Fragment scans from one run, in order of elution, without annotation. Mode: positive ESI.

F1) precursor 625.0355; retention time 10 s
m/z 477.9892 = 5; 540.0055 = 13; 558.0171 = 4; 622.0286 = 100; 623.0315 = 19.

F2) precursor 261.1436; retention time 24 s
m/z 86.0952 = 8; 87.0299 = 11; 98.0943 = 6; 128.1074 = 3; 129.1007 = 5; 131.0571 = 23; 182.1152 = 21; 200.1269 = 100; 228.1229 = 19; 246.1387 = 5.

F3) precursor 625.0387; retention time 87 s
m/z 477.9903 = 5; 540.0062 = 12; 558.0168 = 3; 622.0290 = 100; 623.0317 = 18.

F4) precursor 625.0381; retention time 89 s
m/z 477.9894 = 4; 540.0065 = 11; 558.0151 = 4; 622.0286 = 100; 623.0317 = 20.

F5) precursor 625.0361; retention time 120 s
m/z 477.9899 = 5; 540.0070 = 11; 558.0160 = 4; 622.0289 = 100; 623.0319 = 18.

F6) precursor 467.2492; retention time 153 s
m/z 84.0777 = 7; 129.1023 = 6; 130.0881 = 7; 156.0804 = 11; 189.1032 = 5; 296.1634 = 9; 318.2138 = 13; 362.2070 = 21; 363.2114 = 6; 425.2319 = 9; 433.1752 = 6; 467.2525 = 100.

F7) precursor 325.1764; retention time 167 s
m/z 84.0816 = 4; 91.0503 = 2; 120.0788 = 3; 124.0633 = 4; 125.0697 = 7; 126.0529 = 7; 163.0884 = 3; 207.1142 = 26; 208.1143 = 7; 215.1359 = 7; 225.1211 = 38; 226.1277 = 7; 227.1126 = 3; 307.1638 = 8; 308.1740 = 2; 325.1761 = 100.

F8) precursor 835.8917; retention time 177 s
m/z 70.0649 = 4; 136.0738 = 8; 147.0759 = 16; 213.0856 = 6; 227.1019 = 5; 244.1289 = 100; 245.1324 = 17; 252.1081 = 8; 282.1061 = 4; 324.1192 = 5; 347.1874 = 4; 358.1736 = 12; 365.1916 = 7; 422.2142 = 3; 550.2739 = 9; 651.3205 = 4; 825.3864 = 4; 826.3939 = 4; 827.3881 = 3.

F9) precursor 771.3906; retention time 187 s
m/z 86.0946 = 6; 158.0920 = 4; 186.0861 = 16; 199.1081 = 11; 227.1018 = 25; 229.1190 = 11; 247.1295 = 6; 259.0913 = 5; 281.1566 = 4; 299.1712 = 18; 300.1723 = 4; 356.1480 = 28; 357.1501 = 4; 358.1620 = 4; 455.2162 = 8; 473.2231 = 100; 474.2279 = 20; 586.3101 = 9; 654.3076 = 3; 771.3945 = 10.

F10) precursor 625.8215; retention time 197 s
m/z 477.9843 = 4; 478.9913 = 4; 540.0093 = 10; 541.0080 = 10; 559.0172 = 4; 622.0278 = 41; 623.0308 = 100; 624.0354 = 17.

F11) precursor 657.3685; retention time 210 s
m/z 86.0952 = 8; 120.0792 = 5; 133.0574 = 4; 173.1294 = 10; 200.1424 = 6; 201.1236 = 5; 227.1720 = 4; 255.1467 = 5; 657.3671 = 100.

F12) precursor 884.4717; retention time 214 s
m/z 132.1040 = 6; 158.0922 = 5; 186.0862 = 21; 199.1069 = 5; 227.1010 = 13; 228.1070 = 9; 235.1137 = 6; 299.1691 = 26; 328.1526 = 6; 356.1441 = 46; 357.1484 = 8; 358.1576 = 6; 359.1637 = 5; 360.2116 = 6; 427.2186 = 9; 455.2145 = 44; 456.2146 = 11; 568.2992 = 10; 586.3087 = 100; 587.3171 = 29; 588.3104 = 5; 654.2955 = 7; 655.3152 = 7; 699.4055 = 7; 700.4027 = 6; 753.3857 = 17; 754.3932 = 10; 884.4688 = 34.

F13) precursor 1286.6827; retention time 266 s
m/z 256.1459 = 15; 284.1379 = 12; 383.2103 = 25; 384.2078 = 15; 385.2444 = 13; 389.2041 = 8; 482.2885 = 7; 488.3016 = 6; 511.2637 = 14; 514.2504 = 7; 516.2893 = 13; 613.3322 = 7; 640.3152 = 16; 641.3118 = 7; 668.3646 = 7; 767.4276 = 7; 771.4052 = 100; 772.4070 = 44; 773.4153 = 17; 781.3984 = 7; 800.4222 = 7; 898.4868 = 19; 899.4948 = 16; 902.4407 = 14; 903.4481 = 7; 1026.5431 = 7; 1027.5443 = 9; 1286.6816 = 62.

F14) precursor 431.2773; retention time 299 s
m/z 431.2758 = 100.

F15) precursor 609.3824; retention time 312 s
m/z 469.2631 = 14; 470.2772 = 4; 487.2707 = 6; 567.2291 = 6; 585.2529 = 4; 609.3804 = 100.

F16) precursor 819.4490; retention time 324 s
m/z 269.0679 = 1; 299.0703 = 2; 331.0624 = 1; 343.0652 = 2; 361.0745 = 19; 362.0763 = 3; 363.0850 = 1; 379.0926 = 2; 423.3656 = 1; 481.3747 = 1; 819.4512 = 100.

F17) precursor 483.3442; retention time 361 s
m/z 109.0995 = 5; 155.0103 = 5; 173.0194 = 5; 299.2571 = 45; 312.2488 = 5; 437.2639 = 52; 438.2732 = 21; 483.3459 = 100.

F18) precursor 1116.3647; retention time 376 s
m/z 495.3470 = 34; 496.3527 = 12; 513.3507 = 6; 644.0139 = 100; 645.0137 = 12; 646.0197 = 4.

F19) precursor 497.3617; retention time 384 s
m/z 95.0835 = 6; 124.9987 = 5; 135.1166 = 3; 145.1014 = 8; 163.1488 = 6; 175.1447 = 5; 177.1650 = 8; 184.0728 = 100; 185.0742 = 10; 189.1646 = 3; 203.1784 = 3; 219.1774 = 3; 313.2725 = 13; 495.3088 = 93; 497.3616 = 51.

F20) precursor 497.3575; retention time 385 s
m/z 124.9963 = 4; 135.1146 = 4; 184.0732 = 100; 313.2740 = 6; 314.2863 = 4; 494.3066 = 4; 495.3077 = 16; 497.3596 = 29.

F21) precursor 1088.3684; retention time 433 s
m/z 467.3494 = 41; 468.3495 = 15; 644.0087 = 100; 645.0130 = 15; 646.0273 = 5.

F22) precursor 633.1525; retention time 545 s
m/z 149.0447 = 4; 266.9918 = 4; 357.0703 = 6; 633.1495 = 100.

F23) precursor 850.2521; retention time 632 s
m/z 73.0443 = 6; 149.0453 = 5; 223.0642 = 28; 224.0609 = 6; 225.0426 = 7; 239.0950 = 9; 266.9985 = 7; 281.0505 = 25; 282.0484 = 6; 285.0078 = 15; 297.0794 = 5; 299.0618 = 20; 300.0612 = 6; 301.0615 = 5; 341.0187 = 15; 355.0698 = 100; 356.0682 = 37; 357.0673 = 18; 359.0303 = 29; 360.0291 = 7; 371.1013 = 32; 372.1030 = 18; 373.0905 = 9; 429.0891 = 21; 430.0923 = 11; 431.0855 = 6; 445.1190 = 12; 446.1176 = 7.

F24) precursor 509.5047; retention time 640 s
m/z 226.2156 = 25; 227.2191 = 6; 243.2435 = 3; 253.2685 = 6; 254.2484 = 97; 255.2519 = 19; 271.2756 = 10; 272.2773 = 7; 281.2920 = 10; 282.2785 = 100; 283.2812 = 20; 299.3060 = 14; 310.3118 = 29; 311.3142 = 4; 327.3413 = 4.

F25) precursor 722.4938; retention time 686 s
m/z 439.2078 = 4; 495.2657 = 12; 551.3301 = 10; 552.3302 = 3; 607.3883 = 7; 608.4013 = 4; 663.4491 = 6; 664.4597 = 5; 685.4370 = 100; 686.4399 = 27.

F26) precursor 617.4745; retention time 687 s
m/z 289.9454 = 5; 331.9466 = 4; 393.9692 = 7; 411.9840 = 3; 455.9909 = 6; 475.9994 = 7; 477.9867 = 6; 540.0070 = 23; 558.0136 = 9; 559.5167 = 100; 560.5214 = 38; 561.5233 = 5.

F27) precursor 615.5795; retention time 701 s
m/z 129.9854 = 3; 615.5805 = 100.

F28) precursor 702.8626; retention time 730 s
m/z 90.9769 = 5; 158.9633 = 25; 226.9499 = 100; 294.9395 = 3; 362.9268 = 18; 430.9149 = 5.

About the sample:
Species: Mus musculus
MS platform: maXis
Time: post-injection day 1
Material: fecal pellet
Extract: 50% methanol
Genotype: ChAT-Cre
Latitude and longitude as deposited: 34.15 N, 118.14 W
Method: C18 UHPLC maXis positive
Treatment: control (no stimulation)
Study: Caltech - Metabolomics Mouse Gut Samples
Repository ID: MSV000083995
